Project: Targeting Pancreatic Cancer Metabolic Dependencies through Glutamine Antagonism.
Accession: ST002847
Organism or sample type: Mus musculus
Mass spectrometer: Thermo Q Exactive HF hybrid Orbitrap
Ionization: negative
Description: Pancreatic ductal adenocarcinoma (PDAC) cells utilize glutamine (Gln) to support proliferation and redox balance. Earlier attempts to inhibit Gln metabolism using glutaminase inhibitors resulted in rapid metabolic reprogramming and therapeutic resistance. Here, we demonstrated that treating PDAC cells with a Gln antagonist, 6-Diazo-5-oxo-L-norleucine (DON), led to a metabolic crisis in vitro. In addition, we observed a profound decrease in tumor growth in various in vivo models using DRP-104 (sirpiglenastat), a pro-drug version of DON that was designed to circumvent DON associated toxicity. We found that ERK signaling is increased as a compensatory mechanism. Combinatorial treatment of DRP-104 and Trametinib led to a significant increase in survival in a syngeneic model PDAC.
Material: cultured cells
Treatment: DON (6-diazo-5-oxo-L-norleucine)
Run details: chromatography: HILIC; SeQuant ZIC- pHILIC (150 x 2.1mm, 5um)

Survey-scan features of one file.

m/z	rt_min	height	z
284.267	24.50	6.3e4	-
91.005	24.50	6.0e4	-
206.046	24.50	4.8e4	-
78.074	24.53	1.9e5	-
101.002	24.53	1.7e5	-
141.007	24.53	1.5e5	-
140.946	24.57	1.8e5	-
78.072	24.57	1.6e5	-
78.060	24.57	6.8e4	-
93.018	24.57	6.7e4	-
78.111	24.57	5.6e4	-
79.998	24.57	4.6e4	-
207.952	24.60	1.4e5	-
78.069	24.60	1.3e5	-
246.897	24.60	9.4e4	-
78.105	24.63	1.5e5	-
78.100	24.63	1.5e5	-
93.797	24.63	1.0e5	-
78.049	24.63	9.2e4	-
78.068	24.63	9.0e4	-
78.060	24.63	7.6e4	-
121.998	24.63	7.6e4	-
162.927	24.63	6.6e4	-
78.061	24.67	1.9e5	-
78.083	24.67	1.7e5	-
122.004	24.67	1.5e5	-
166.995	24.67	1.3e5	-
122.037	24.67	1.1e5	-
207.003	24.67	1.1e5	-
931.688	24.67	9.9e4	-
303.908	24.67	8.9e4	-
216.953	24.67	8.6e4	-
78.058	24.67	7.9e4	-
93.796	24.67	7.6e4	-
116.933	24.67	7.5e4	-
97.004	24.67	6.8e4	-
121.958	24.67	6.6e4	-
203.004	24.67	6.4e4	-
719.260	24.70	1.9e5	2
141.007	24.70	1.8e5	-
122.027	24.70	1.6e5	-
473.844	24.70	1.6e5	-
739.256	24.70	1.5e5	2
487.843	24.70	1.2e5	-
92.020	24.70	1.1e5	-
481.855	24.70	1.0e5	-
696.767	24.70	9.4e4	-
308.916	24.70	8.3e4	-
286.890	24.70	8.1e4	-
355.393	24.70	7.2e4	-
105.229	24.70	6.7e4	-
220.918	24.70	6.5e4	-
864.714	24.73	2.1e5	-
162.468	24.73	2.1e5	-
121.963	24.73	2.0e5	-
163.452	24.73	1.9e5	-
601.802	24.73	1.8e5	-
205.965	24.73	1.8e5	-
228.115	24.73	1.7e5	-
507.039	24.73	1.7e5	-
100.000	24.73	1.6e5	-
520.843	24.73	1.5e5	-
527.329	24.73	1.3e5	2
122.022	24.73	1.3e5	-
613.072	24.73	1.3e5	-
216.903	24.73	1.2e5	-
488.204	24.73	1.2e5	-
81.990	24.73	1.1e5	-
78.050	24.73	1.1e5	-
183.983	24.73	1.0e5	-
82.972	24.73	1.0e5	-
547.057	24.73	1.0e5	-
707.769	24.73	1.0e5	-
121.941	24.73	1.0e5	-
398.976	24.73	9.8e4	-
333.452	24.73	9.2e4	-
110.603	24.73	9.1e4	-
352.861	24.73	8.9e4	-
388.380	24.73	8.3e4	-
772.241	24.73	8.2e4	2
102.988	24.73	8.1e4	-
122.096	24.73	7.6e4	-
80.024	24.73	7.6e4	-
493.841	24.73	7.5e4	-
686.273	24.77	2.2e5	2
122.017	24.77	2.0e5	-
78.089	24.77	1.9e5	-
140.947	24.77	1.9e5	-
225.968	24.77	1.8e5	-
506.627	24.77	1.8e5	-
78.091	24.77	1.7e5	-
122.025	24.77	1.6e5	-
970.677	24.77	1.5e5	-
229.752	24.77	1.4e5	-
163.597	24.77	1.4e5	-
162.324	24.77	1.4e5	-
256.926	24.77	1.4e5	-
78.082	24.77	1.3e5	-
507.332	24.77	1.3e5	-
216.900	24.77	1.3e5	-
487.851	24.77	1.2e5	-
166.917	24.77	1.1e5	-
612.523	24.77	1.0e5	-
296.918	24.77	9.6e4	-
208.953	24.77	9.1e4	-
546.595	24.77	8.9e4	-
414.880	24.77	8.8e4	-
162.508	24.77	8.5e4	-
122.039	24.77	8.3e4	-
121.978	24.77	7.6e4	-
202.900	24.77	7.2e4	-
266.929	24.77	6.0e4	-
122.001	24.80	2.1e5	-
389.875	24.80	2.0e5	-
78.090	24.80	2.0e5	-
78.062	24.80	2.0e5	-
78.070	24.80	1.9e5	-
877.703	24.80	1.9e5	-
121.979	24.80	1.8e5	-
78.080	24.80	1.8e5	-
378.885	24.80	1.7e5	-
78.093	24.80	1.7e5	-
78.071	24.80	1.6e5	-
78.101	24.80	1.5e5	-
78.076	24.80	1.5e5	-
180.925	24.80	1.2e5	-
78.082	24.80	1.1e5	-
166.996	24.80	1.1e5	-
122.045	24.80	9.9e4	-
374.887	24.80	9.7e4	-
789.400	24.80	9.1e4	-
78.103	24.80	8.7e4	-
78.105	24.80	8.6e4	-
705.769	24.80	8.1e4	-
78.040	24.80	6.4e4	-
78.087	24.83	2.0e5	-
122.018	24.83	2.0e5	-
78.064	24.83	1.8e5	-
122.002	24.83	1.7e5	-
78.098	24.83	1.7e5	-
134.972	24.83	1.3e5	-
93.798	24.83	1.3e5	-
78.078	24.83	1.0e5	-
78.101	24.83	9.2e4	-
161.951	24.83	8.6e4	-
87.306	24.83	8.4e4	-
626.807	24.83	8.4e4	-
104.639	24.83	7.1e4	-
228.181	24.83	7.1e4	-
104.934	24.83	6.7e4	-
229.685	24.83	6.4e4	-
142.981	24.83	5.8e4	-
78.109	24.87	1.9e5	-
122.012	24.87	1.7e5	-
122.052	24.87	1.6e5	-
190.954	24.87	1.5e5	-
908.702	24.87	1.4e5	-
121.989	24.87	1.4e5	-
78.104	24.87	1.1e5	-
78.094	24.87	9.8e4	-
488.210	24.87	9.6e4	-
121.993	24.87	8.7e4	-
122.042	24.87	7.9e4	-
362.890	24.87	7.7e4	-
78.063	24.90	1.9e5	-
196.866	24.90	1.1e5	-
78.108	24.93	1.7e5	-
122.020	24.93	1.5e5	-
121.981	24.93	1.4e5	-
78.096	24.93	1.3e5	-
78.077	24.93	1.3e5	-
78.091	24.93	1.1e5	-
384.875	24.93	9.1e4	-
506.621	24.93	8.3e4	-
93.017	24.93	6.3e4	-
122.014	24.96	1.5e5	-
78.051	24.96	8.8e4	-
227.876	24.96	5.3e4	-
216.955	24.96	4.3e4	-
732.088	24.98	6.1e4	-
308.916	25.01	6.4e4	-
96.970	25.01	5.0e4	-
224.915	25.03	7.5e4	-
310.877	25.03	6.0e4	-
94.962	25.03	5.5e4	-
91.037	25.03	3.5e4	-
78.107	25.05	8.9e4	-
92.024	25.05	4.1e4	-
228.888	25.05	2.8e4	-
122.028	25.07	1.9e5	-
78.083	25.07	1.9e5	-
185.975	25.07	7.4e4	-
244.905	25.07	6.7e4	-
169.097	25.07	4.9e4	-
416.841	25.07	4.7e4	-
78.096	25.09	1.6e5	-
128.009	25.09	1.1e5	-
350.869	25.09	5.5e4	-
228.115	25.09	5.5e4	-
116.933	25.09	4.5e4	-
158.943	25.09	4.4e4	-
87.044	25.09	3.0e4	-
184.921	25.09	2.9e4	-
162.468	25.11	7.9e4	-
91.005	25.11	6.3e4	-
78.075	25.11	2.9e4	-
78.073	25.13	1.4e5	-
215.837	25.13	5.3e4	-
185.970	25.13	3.8e4	-
74.024	25.13	3.2e4	-
185.012	25.13	3.0e4	-
91.036	25.15	6.2e4	-
78.063	25.15	4.1e4	-
97.005	25.15	3.2e4	-
207.953	25.15	3.0e4	-
791.736	25.15	3.0e4	-
80.024	25.15	3.0e4	-
94.996	25.18	6.4e4	-
165.018	25.18	3.0e4	-
78.073	25.20	6.6e4	-
135.970	25.20	3.6e4	-
141.008	25.24	7.6e4	-
170.996	25.24	4.4e4	-
526.827	25.24	3.1e4	-
94.963	25.26	7.0e4	-
94.996	25.26	6.6e4	-
91.005	25.26	6.0e4	-
91.037	25.26	5.8e4	-
114.935	25.28	1.4e5	-
228.992	25.32	4.3e4	-
94.962	25.35	6.8e4	-
125.899	25.39	1.8e5	-
114.901	25.39	2.8e4	-
162.922	25.42	3.9e4	-
120.971	25.44	4.6e4	-
114.935	25.46	1.7e5	-
156.908	25.46	4.4e4	1
232.924	25.46	3.3e4	-
116.927	25.51	1.4e5	-
194.905	25.53	5.2e4	-
139.006	25.53	2.8e4	-
408.854	25.56	8.9e4	1
375.868	25.56	6.1e4	-
522.805	25.56	3.3e4	-
416.841	25.58	2.0e5	1
95.979	25.58	1.6e5	-
94.963	25.58	8.7e4	-
456.833	25.58	8.4e4	-
170.996	25.58	6.2e4	-
355.872	25.58	5.2e4	1
93.018	25.58	5.0e4	-
628.768	25.58	3.6e4	-
173.957	25.58	3.0e4	-
122.009	25.58	2.8e4	-
350.869	25.60	1.7e5	-
310.877	25.62	1.9e5	-
139.006	25.62	3.9e4	-
424.828	25.62	2.9e4	-
284.897	25.62	2.8e4	-
432.815	25.65	9.2e4	1
472.807	25.65	3.6e4	-
135.970	25.65	3.0e4	-
178.933	25.67	1.6e5	-
366.843	25.67	8.3e4	-
91.005	25.67	5.3e4	-
326.851	25.70	1.2e5	-
448.788	25.70	6.3e4	-
260.879	25.72	2.1e5	-
94.996	25.72	8.8e4	-
382.817	25.72	7.1e4	-
342.825	25.75	1.3e5	1
464.762	25.77	4.9e4	-
156.951	25.77	4.2e4	-
116.981	25.79	8.1e4	-
480.736	25.79	4.3e4	-
276.853	25.82	2.0e5	-
222.884	25.82	5.5e4	-
91.037	25.85	5.4e4	-
72.980	25.85	4.7e4	-
194.907	25.85	3.6e4	-
278.851	25.85	3.0e4	-
93.018	25.87	5.2e4	-
122.009	25.87	2.9e4	-
182.930	25.91	5.8e4	-
74.967	25.94	1.3e5	-
116.935	25.94	9.5e4	-
72.957	25.94	5.5e4	-
95.967	25.94	5.0e4	-
84.008	25.94	2.8e4	-
294.825	25.98	4.8e4	-
374.772	26.01	1.2e5	1
94.996	26.01	8.7e4	-
91.037	26.01	5.6e4	-
512.684	26.01	3.0e4	-
116.981	26.03	1.0e5	-
336.817	26.03	4.0e4	-
156.951	26.03	3.0e4	-
96.001	26.05	4.9e4	-
430.739	26.07	4.7e4	-
122.006	26.07	2.9e4	-
116.936	26.10	8.9e4	-
116.982	26.12	9.3e4	-
414.765	26.12	6.3e4	-
116.936	26.12	5.8e4	-
496.710	26.14	4.7e4	-
122.007	26.16	3.1e4	-
154.946	26.19	5.5e4	-
91.005	26.19	5.3e4	-
358.799	26.21	1.3e5	-
167.057	26.21	2.9e4	-
94.962	26.23	6.2e4	-
360.796	26.23	3.4e4	-
94.996	26.28	8.4e4	1
94.963	26.30	1.0e5	-
398.791	26.30	6.7e4	-
154.915	26.30	6.4e4	-
464.762	26.30	3.8e4	-
166.015	26.35	2.9e4	-
342.825	26.37	1.3e5	-
382.817	26.37	6.3e4	-
260.879	26.39	2.2e5	-
91.037	26.39	5.3e4	-
448.789	26.44	3.9e4	-
326.851	26.46	1.2e5	-
432.815	26.46	3.3e4	-
139.006	26.51	7.3e4	-
366.843	26.51	6.4e4	-
122.006	26.51	3.0e4	-
178.933	26.53	1.5e5	-
94.996	26.53	1.1e5	-
172.998	26.53	2.9e4	-
167.057	26.56	3.2e4	-
310.877	26.58	1.2e5	-
91.005	26.58	4.9e4	-
416.841	26.58	4.2e4	-
350.869	26.60	7.2e4	-
172.916	26.60	3.1e4	-
127.982	26.60	2.8e4	-
122.006	26.63	3.0e4	-
122.008	26.65	2.7e4	-
114.935	26.72	1.5e5	-
94.997	26.72	1.0e5	-
91.037	26.72	4.8e4	-
179.055	26.72	2.7e4	-
166.093	26.72	2.7e4	-
94.963	26.79	1.1e5	-
139.006	26.79	7.9e4	-
91.005	26.79	5.1e4	-
172.916	26.79	3.6e4	-
166.015	26.79	3.1e4	-
127.983	26.79	3.0e4	-
165.019	26.84	4.4e4	-
172.998	26.90	3.8e4	-
166.092	26.90	3.1e4	-
94.996	26.93	1.1e5	-
155.946	26.95	2.9e4	-
91.037	26.97	5.3e4	-
165.019	26.97	4.7e4	1
122.007	26.97	3.0e4	-
122.008	27.00	2.8e4	-
94.997	27.02	1.1e5	-
76.981	27.02	2.7e4	-
400.867	27.07	3.7e4	-
94.963	27.09	1.1e5	-
91.005	27.09	5.4e4	-
172.916	27.09	3.8e4	-
166.015	27.09	3.1e4	-
127.983	27.09	3.0e4	-
122.005	27.09	2.8e4	-
168.049	27.09	2.7e4	-
167.057	27.11	3.7e4	-
114.935	27.14	1.1e5	-
166.093	27.16	3.2e4	-
172.917	27.21	3.7e4	-
166.015	27.21	3.2e4	-
127.983	27.21	2.7e4	-
94.963	27.23	1.0e5	-
76.981	27.30	2.7e4	-
122.008	27.32	2.7e4	-
91.036	27.36	5.2e4	-
172.999	27.36	4.0e4	-
155.946	27.36	3.4e4	-
166.092	27.36	3.2e4	-
76.981	27.36	2.7e4	-
165.019	27.41	4.4e4	-
122.009	27.41	3.0e4	-
94.963	27.43	1.1e5	-
139.006	27.43	8.2e4	-
166.014	27.43	3.1e4	-
94.996	27.46	1.1e5	-
114.935	27.52	1.3e5	-
94.997	27.52	9.4e4	-
91.037	27.52	4.5e4	-
172.999	27.52	3.2e4	-
94.963	27.55	1.1e5	-
91.005	27.55	5.2e4	-
172.916	27.55	3.9e4	-
166.015	27.55	3.0e4	-
127.983	27.55	3.0e4	-
139.006	27.59	1.0e5	-
